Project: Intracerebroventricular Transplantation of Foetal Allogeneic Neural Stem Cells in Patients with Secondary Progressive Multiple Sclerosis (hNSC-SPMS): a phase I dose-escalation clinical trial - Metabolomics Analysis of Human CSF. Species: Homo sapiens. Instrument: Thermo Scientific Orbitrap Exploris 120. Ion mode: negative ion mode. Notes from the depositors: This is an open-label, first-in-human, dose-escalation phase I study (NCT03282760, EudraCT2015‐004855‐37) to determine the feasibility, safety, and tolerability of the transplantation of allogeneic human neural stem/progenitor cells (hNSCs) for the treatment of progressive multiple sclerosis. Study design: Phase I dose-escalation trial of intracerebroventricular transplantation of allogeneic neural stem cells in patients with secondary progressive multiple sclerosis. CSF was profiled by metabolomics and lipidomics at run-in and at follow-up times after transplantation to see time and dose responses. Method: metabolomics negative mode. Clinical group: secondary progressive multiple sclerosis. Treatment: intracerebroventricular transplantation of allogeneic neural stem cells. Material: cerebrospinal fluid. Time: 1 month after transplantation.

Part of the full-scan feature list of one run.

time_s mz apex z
224 82.954 1.5e5 -
224 933.129 1.3e5 -
224 395.275 1.0e5 -
224 857.092 3.9e5 1
224 248.080 3.2e5 2
224 299.081 2.1e5 -
224 648.128 1.9e5 1
224 581.050 1.3e5 -
224 367.262 1.1e6 1
224 893.156 6.6e5 1
224 118.933 6.1e5 -
224 821.117 5.3e5 -
224 822.117 4.8e5 1
224 535.099 2.4e5 -
224 222.125 1.8e5 -
224 453.271 1.7e5 -
224 732.067 1.4e5 -
224 160.937 1.3e5 -
224 222.121 1.3e5 -
224 669.298 1.2e5 -
224 114.020 1.1e5 -
224 781.114 1.1e5 -
224 361.259 9.6e4 -
224 351.221 9.5e4 -
224 257.846 9.4e4 -
224 313.115 8.8e4 -
225 803.106 4.5e5 1
225 241.217 1.9e5 -
225 817.158 1.8e5 1
225 803.161 1.6e5 1
225 953.123 1.4e5 1
225 611.329 1.3e5 -
225 279.233 9.5e4 -
225 227.041 8.4e4 -
225 519.391 7.3e5 1
225 473.385 6.4e5 1
225 507.122 6.3e5 1
225 701.594 5.5e5 1
225 87.009 5.1e5 -
225 593.373 4.7e5 1
225 449.294 3.0e5 -
225 617.482 3.0e5 1
225 281.249 2.3e5 -
225 149.061 2.2e5 -
225 159.066 1.8e5 -
225 731.067 1.6e5 -
225 375.042 1.5e5 -
225 720.150 1.2e5 1
225 819.137 1.2e5 1
225 683.173 1.2e5 -
225 392.317 1.1e5 -
225 236.096 1.1e5 -
225 465.307 1.1e5 -
225 159.041 1.1e5 -
225 306.197 1.0e5 -
225 684.173 1.0e5 -
225 311.099 1.0e5 -
225 562.397 1.0e5 -
225 678.552 9.7e4 -
225 585.528 8.5e4 -
225 588.342 8.1e4 -
225 539.326 6.6e4 -
225 461.349 6.3e4 -
225 167.038 1.1e6 -
225 103.040 1.0e6 -
225 128.035 7.7e5 -
225 417.341 6.3e5 1
225 101.024 4.6e5 -
225 351.203 4.3e5 -
225 425.185 3.9e5 -
225 403.306 3.8e5 -
225 329.288 3.6e5 -
225 253.217 3.5e5 -
225 685.115 3.4e5 1
225 256.846 2.6e5 -
225 581.140 1.9e5 -
225 163.040 1.5e5 -
225 670.121 1.5e5 -
225 372.294 1.4e5 -
225 609.199 1.4e5 -
225 579.358 1.3e5 -
225 403.325 1.3e5 -
225 722.094 1.2e5 -
225 102.020 1.1e5 -
225 723.090 1.0e5 -
225 525.201 9.9e4 -
225 342.177 9.4e4 -
225 171.066 9.2e4 -
225 119.933 8.9e4 -
225 729.178 7.3e4 -
225 177.056 6.0e4 -
225 311.981 6.0e4 -
225 240.077 2.9e5 -
225 285.083 2.4e5 -
225 121.030 2.2e5 -
225 240.081 2.1e5 -
225 407.266 1.8e5 -
225 607.203 1.7e5 -
225 241.074 1.7e5 -
225 225.008 1.6e5 -
